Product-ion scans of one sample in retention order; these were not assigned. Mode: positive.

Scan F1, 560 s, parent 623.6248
ProductMz,Rel. Int.
97.0999,4.35
109.1018,3.16
121.1003,3.77
124.1217,4.04
135.1136,3.28
164.1515,4.13
275.2757,5.35
276.2844,4.35
277.2784,4.03
278.2945,4.71
284.2944,100.00
293.2888,8.37
295.2908,8.64
296.2982,4.90
310.3054,40.45
311.3151,37.13
312.3206,33.98
313.3190,21.30
314.3169,5.00

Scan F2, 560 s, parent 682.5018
ProductMz,Rel. Int.
100.1131,5.24
310.3097,6.46
364.3575,4.71
365.3643,6.51
373.1912,3.29
381.3851,16.35
382.3870,25.39
646.6320,100.00
664.6420,25.83

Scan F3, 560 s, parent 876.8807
ProductMz,Rel. Int.
275.2655,3.87
284.2954,100.00
293.2840,10.11
310.3117,63.04
381.3985,6.98
382.3795,11.85
382.4050,6.31
567.5695,6.70
567.5936,4.56
593.5986,22.01
646.6239,17.52

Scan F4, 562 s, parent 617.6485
ProductMz,Rel. Int.
149.1358,4.08
282.2751,8.34
307.2817,14.56
332.2847,19.68
332.2976,6.01
333.2981,78.81
334.3002,100.00

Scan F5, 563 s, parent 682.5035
ProductMz,Rel. Int.
100.1122,4.29
310.3064,6.24
365.3618,5.45
381.3817,9.06
382.3866,21.50
646.6298,100.00
664.6381,27.76

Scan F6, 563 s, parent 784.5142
ProductMz,Rel. Int.
100.1148,4.26
109.1018,6.67
111.1123,4.49
121.0658,4.68
133.0641,9.82
293.2870,23.69
307.1325,11.19
307.1845,3.73
310.3091,99.03
357.2727,8.05
357.2861,4.02
364.3545,24.38
381.3795,37.29
381.3978,41.57
382.3659,14.57
382.3941,99.54
524.5137,19.50
646.6467,100.00
664.6345,32.93
767.6021,11.79
784.5046,17.88

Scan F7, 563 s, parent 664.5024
ProductMz,Rel. Int.
83.0863,4.48
100.1126,3.28
147.1167,3.98
269.1735,21.51
310.3042,5.77
310.3228,11.55
337.2655,12.04
337.3122,12.04
337.3446,6.02
355.1066,37.05
355.2838,55.59
355.3416,9.27
355.3629,55.59
381.2865,6.40
381.3913,6.40
382.3855,9.62
611.4664,24.32
615.4493,24.39
629.4124,16.45
629.4769,24.67
646.6349,100.00
646.6666,45.84

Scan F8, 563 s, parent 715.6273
ProductMz,Rel. Int.
131.0852,3.23
355.2979,5.32
384.3250,20.58
398.3408,20.29
401.3521,17.43
405.3265,4.68
406.3261,4.69
415.3712,21.36
679.6104,100.00
697.6230,18.18
715.6322,21.25

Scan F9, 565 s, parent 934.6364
ProductMz,Rel. Int.
316.3204,1.72
415.1731,13.10
471.2366,16.80
527.2966,31.03
563.2239,11.09
581.2379,14.75
583.3660,4.10
619.2928,10.00
637.2972,20.68
639.4113,3.50
675.3475,11.07
675.3683,4.42
693.3424,9.25
693.3617,19.13
693.3929,10.49
731.4109,31.74
749.4240,42.48
749.4633,3.37
750.4294,2.01
787.4677,1.81
787.4921,3.42
805.4325,4.58
805.4776,11.26
805.5085,4.56
843.5790,4.22
861.5379,1.90
861.5581,1.42
881.6465,1.92
934.6387,100.00

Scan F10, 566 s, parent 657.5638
ProductMz,Rel. Int.
81.0680,5.87
105.0709,4.78
110.1031,3.91
131.0863,3.20
155.1035,3.48
161.1338,4.73
187.1555,10.19
265.1675,4.55
298.2721,4.83
313.2716,3.30
348.2596,20.86
348.2811,5.22
358.2842,3.53
358.3096,59.96
375.3424,22.56
384.3316,17.35
384.3466,5.48
401.3570,9.33
468.3562,8.06
494.3958,16.58
603.5683,11.44
604.4743,4.58
621.5643,11.61
622.5084,4.65
639.5346,3.53
639.5767,100.00
657.5671,38.23

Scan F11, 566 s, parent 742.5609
ProductMz,Rel. Int.
133.0653,29.83
147.0798,28.39
165.0893,11.08
181.0870,33.84
221.1464,9.16
223.1311,27.59
229.1613,14.92
275.2704,14.30
279.1731,20.58
293.2810,8.44
310.3099,47.74
332.2902,13.48
370.2277,9.48
391.2085,21.93
413.3353,10.02
414.3479,15.04
415.3544,43.94
415.3774,11.30
417.2975,7.55
432.3465,10.24
433.2588,100.00
433.3129,26.93
433.3765,12.82
465.3745,10.63
647.6450,59.57
683.6564,37.04
689.5347,9.70
706.6298,9.83
707.4948,45.88
707.5367,29.50
707.5656,36.05
724.5593,26.53
724.6081,14.93
725.5463,14.93
725.5811,9.96
725.6838,9.96

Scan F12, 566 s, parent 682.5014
ProductMz,Rel. Int.
100.1126,4.09
245.1851,6.68
310.3093,5.62
364.3635,5.68
365.3628,7.88
381.3848,19.54
382.3879,22.75
646.6315,100.00
664.6427,28.25
665.5212,13.34

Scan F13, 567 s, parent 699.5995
ProductMz,Rel. Int.
105.0681,4.21
120.0844,4.82
213.1685,4.28
355.2952,5.53
382.3079,19.51
384.3257,55.18
389.3553,3.47
390.3739,11.59
391.2886,14.51
399.3346,38.50
400.3204,6.46
401.3543,24.62
417.3496,6.59
663.5794,81.98
663.6112,27.88
663.6709,4.53
664.5791,3.03
681.5931,100.00
681.6664,3.06
690.5435,13.88
691.0394,3.09
699.6091,58.98

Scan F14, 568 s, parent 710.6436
ProductMz,Rel. Int.
246.1997,3.67
310.3086,7.93
365.3556,4.15
401.3419,100.00
410.4323,3.73
424.3521,3.49
479.3735,5.86
580.4794,4.83
647.6398,6.38
665.5146,10.78
674.5473,5.21
674.6160,4.34
674.6650,32.01
692.6541,7.92
693.5325,12.33
708.3256,3.56
710.6373,3.56

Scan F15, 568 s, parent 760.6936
ProductMz,Rel. Int.
355.3022,5.44
384.3266,34.11
401.3511,24.80
412.3632,3.67
433.2657,3.00
433.4002,3.76
665.5944,100.00
683.5959,8.96
693.6584,9.03
701.6117,48.97
725.5503,5.83

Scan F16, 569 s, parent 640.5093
ProductMz,Rel. Int.
97.1002,4.10
107.0861,3.45
109.1087,4.35
111.1133,3.51
121.0996,5.96
123.1145,3.23
125.0978,3.73
147.0774,3.28
149.1343,3.81
227.1268,6.90
275.2755,17.96
277.2197,3.81
282.2783,10.14
293.2822,18.19
310.3112,100.00
311.2604,6.98
331.1617,3.03
335.2534,3.05
339.2939,3.45
351.2596,5.85
367.2312,3.59
425.3449,5.15
505.3896,6.56
506.4157,3.75
587.4705,13.62
587.5134,4.04
605.4542,5.12
605.4835,12.29
622.5183,5.19
622.5887,4.16

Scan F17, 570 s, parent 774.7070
ProductMz,Rel. Int.
74.0971,8.26
184.0731,10.88
293.2278,6.43
384.3166,8.42
384.3506,5.26
401.3489,14.47
412.3551,13.09
429.3859,15.01
439.3388,3.38
665.5914,22.85
693.6174,75.83
693.6670,9.90
701.6332,12.84
711.5940,4.30
711.6345,7.16
711.6666,11.46
729.6403,23.21
729.6692,8.70
739.5279,5.84
751.5901,16.48
751.6263,100.00
751.6737,8.77
757.6054,5.91
774.6978,9.71

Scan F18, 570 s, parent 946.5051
ProductMz,Rel. Int.
136.0756,7.85
157.0733,7.63
203.1425,6.93
219.1742,100.00
432.2473,5.26
443.3104,3.55
460.3312,22.96
483.2609,3.71
540.2537,33.15
540.2743,12.70
572.3109,12.10
623.4012,6.32
703.2971,7.82
703.3257,10.06
801.5613,5.97
914.4246,3.82
914.4587,14.62
914.4859,6.37
929.5724,7.71
946.4968,6.49

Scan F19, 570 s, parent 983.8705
ProductMz,Rel. Int.
384.3226,7.90
384.3340,5.77
401.3496,14.29
460.3357,3.95
665.5941,100.00
683.5709,4.33
683.6268,11.55
947.9081,3.40
965.8690,27.34
983.8764,60.84

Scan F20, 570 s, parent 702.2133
ProductMz,Rel. Int.
281.0504,3.94
341.0151,4.85
355.0706,9.70
356.3043,3.22
371.0981,7.08
384.3259,21.53
385.3290,34.45
401.3539,13.12
402.3555,25.95
429.0908,4.82
445.1178,3.98
665.5942,9.05
666.6003,100.00
684.6120,19.34

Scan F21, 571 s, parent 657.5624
ProductMz,Rel. Int.
83.0870,3.44
105.0695,11.61
109.1048,7.89
135.1171,4.39
203.1783,8.07
271.2181,9.33
311.2607,3.33
355.3482,7.12
358.3104,62.35
375.3376,51.12
384.3257,31.47
385.3465,11.12
401.3475,17.02
401.3636,11.35
413.1798,15.34
423.3666,11.65
468.3786,12.26
621.4087,9.41
621.6024,18.82
622.4619,18.84
622.5007,18.84
639.5042,4.77
639.5648,97.61
639.5942,100.00

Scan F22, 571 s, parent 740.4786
ProductMz,Rel. Int.
100.1104,3.58
165.0877,3.06
381.3864,12.57
411.3301,3.87
431.1808,100.00
645.5992,3.03
645.6311,66.31
645.6967,4.85
663.6067,6.14
663.6310,11.06
681.6401,34.09
681.6601,14.89
705.5665,11.40
723.5483,5.13

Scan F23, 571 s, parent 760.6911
ProductMz,Rel. Int.
355.3019,3.89
384.3264,35.11
401.3541,27.76
665.5986,100.00
683.6056,21.64
701.6204,48.19
740.6021,3.91

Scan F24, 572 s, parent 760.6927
ProductMz,Rel. Int.
367.3031,3.59
384.3235,33.06
401.3505,29.00
665.5967,100.00
683.6051,28.32
701.6165,51.37
725.5093,3.76
760.6976,11.71

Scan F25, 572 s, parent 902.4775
ProductMz,Rel. Int.
120.0795,4.52
189.1031,4.16
384.3305,5.34
401.3553,4.46
443.3097,6.18
460.3319,61.33
515.2562,3.45
515.2814,7.56
540.2570,100.00
572.2737,11.60
607.3876,4.98
607.4221,4.99
687.3229,46.12
719.3400,5.98
719.3662,7.06
870.4487,50.44
870.4948,5.11
884.4471,3.34
902.4733,57.32

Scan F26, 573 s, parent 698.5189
ProductMz,Rel. Int.
95.0835,5.54
109.1019,4.45
122.0938,6.27
155.1118,16.80
173.0994,14.94
227.1257,22.40
229.1375,4.30
245.1814,4.45
257.1904,9.11
278.2516,4.74
351.2435,5.32
381.3837,11.09
382.3216,8.33
386.3441,11.16
393.2537,11.26
399.2242,5.67
399.2397,38.13
493.3845,33.11
509.3932,32.03
509.4681,6.41
595.4971,10.39
635.5665,10.74
644.6074,39.65
645.4916,18.03
662.5818,23.75
662.6151,3.65
662.6370,3.66
663.4775,47.53
663.5080,3.66
663.5535,3.66
667.5928,7.34
680.6109,100.00
681.4737,14.82
681.5496,22.24

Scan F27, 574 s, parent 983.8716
ProductMz,Rel. Int.
384.3304,14.78
401.3451,9.64
401.3631,11.22
665.5981,77.25
683.6028,6.73
683.6341,2.54
965.8472,10.50
965.9060,3.50
983.8785,100.00

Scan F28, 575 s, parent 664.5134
ProductMz,Rel. Int.
251.1175,3.17
263.2401,3.25
293.2142,27.69
337.2729,25.20
339.2892,3.69
367.2504,17.21
440.2037,4.73
531.4133,4.61
611.4470,3.71
611.4767,6.19
628.5035,3.77
629.4761,100.00
629.5214,5.06
630.4880,3.77
646.6309,24.82
647.4647,3.82

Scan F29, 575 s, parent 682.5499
ProductMz,Rel. Int.
100.1117,4.43
364.3543,6.06
365.3607,5.01
381.3841,16.56
382.3860,24.89
646.6318,100.00
664.6432,28.69
665.5225,3.30

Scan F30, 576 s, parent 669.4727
ProductMz,Rel. Int.
57.0708,0.77
67.0584,2.10
81.0772,1.38
109.1035,4.28
298.3153,2.66
333.1984,5.15
339.2840,4.72
369.2260,2.96
370.2269,1.97
370.2459,1.97
372.3470,1.98
386.3329,6.05
386.3489,1.01
403.3789,2.06
425.3679,3.17
480.3646,4.50
480.3873,6.18
493.3604,2.28
494.3742,4.56
494.3993,4.56
597.5546,5.01
616.5046,15.27
633.5505,5.16
669.4700,100.00

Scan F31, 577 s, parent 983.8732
ProductMz,Rel. Int.
384.3260,20.75
386.3434,7.40
401.3534,20.50
665.5960,100.00
666.5839,4.12
683.6069,4.92
947.8306,7.37
947.8713,5.26
965.8495,5.31
965.8846,19.67
983.8730,80.37

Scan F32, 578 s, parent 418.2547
ProductMz,Rel. Int.
46.0689,10.39
46.0745,10.42
69.0707,6.38
81.0733,3.46
83.0491,15.75
83.0907,7.00
101.0598,7.72
111.0454,20.12
129.0560,52.15
129.0815,8.73
135.0824,8.93
183.1020,62.35
201.1153,89.50
383.3218,67.24
400.3242,15.37
401.2149,100.00

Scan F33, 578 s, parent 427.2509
ProductMz,Rel. Int.
81.0713,3.20
133.1026,2.07
164.9856,34.30
179.0011,59.13
205.0174,3.42
247.0650,30.37
261.0732,9.58
261.0827,10.13
329.1487,9.75
409.3394,4.83
427.2477,100.00

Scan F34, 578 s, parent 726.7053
ProductMz,Rel. Int.
261.1835,5.82
364.3626,8.97
381.3882,31.09
421.3840,6.16
449.3649,3.63
578.4443,8.21
627.6173,4.29
645.5907,5.50
645.6255,100.00
646.6264,5.45
663.6356,25.20
663.6619,3.83
673.5064,5.59
681.6486,64.48
691.5300,5.63
691.5568,3.38
708.6016,10.17
708.6299,8.47
709.5424,26.58

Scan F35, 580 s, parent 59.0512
ProductMz,Rel. Int.
41.0387,8.31
42.0122,8.79
42.0173,4.47
43.0198,100.00
53.0029,4.16

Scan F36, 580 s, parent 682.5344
ProductMz,Rel. Int.
100.1121,3.79
364.3591,4.46
365.3619,7.36
381.3854,11.30
382.3873,23.69
383.2424,4.65
493.3931,9.48
646.6313,100.00
664.6439,26.27
665.5186,4.85

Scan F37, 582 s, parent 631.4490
ProductMz,Rel. Int.
81.0734,2.18
97.1023,9.52
133.0871,11.15
412.3674,19.63
573.4510,11.57
578.4678,11.62
613.4572,35.91
613.5621,17.96
631.4504,100.00

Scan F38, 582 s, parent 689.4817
ProductMz,Rel. Int.
636.4731,3.67
671.6029,7.54
689.4787,100.00

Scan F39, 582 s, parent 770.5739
ProductMz,Rel. Int.
85.0983,11.34
109.1028,32.11
149.1342,15.02
195.1474,25.77
291.1537,41.95
293.2023,31.58
295.2289,21.13
323.2071,11.05
439.3637,25.77
441.3614,51.66
493.4045,27.32
666.5877,15.87
689.5450,96.85
717.5270,65.88
735.5437,100.00
735.5689,33.36
735.6088,100.00
752.5905,33.73
752.6195,16.86
753.5653,16.87
753.6409,67.50

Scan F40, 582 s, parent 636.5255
ProductMz,Rel. Int.
177.1656,21.19
334.2468,29.11
352.2472,14.94
618.4609,19.79
636.5176,100.00

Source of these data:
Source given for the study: unidentified soil organisms
MS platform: TripleTOF 5600
Sample: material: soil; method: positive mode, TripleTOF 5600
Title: Nitrogen deposition soil samples
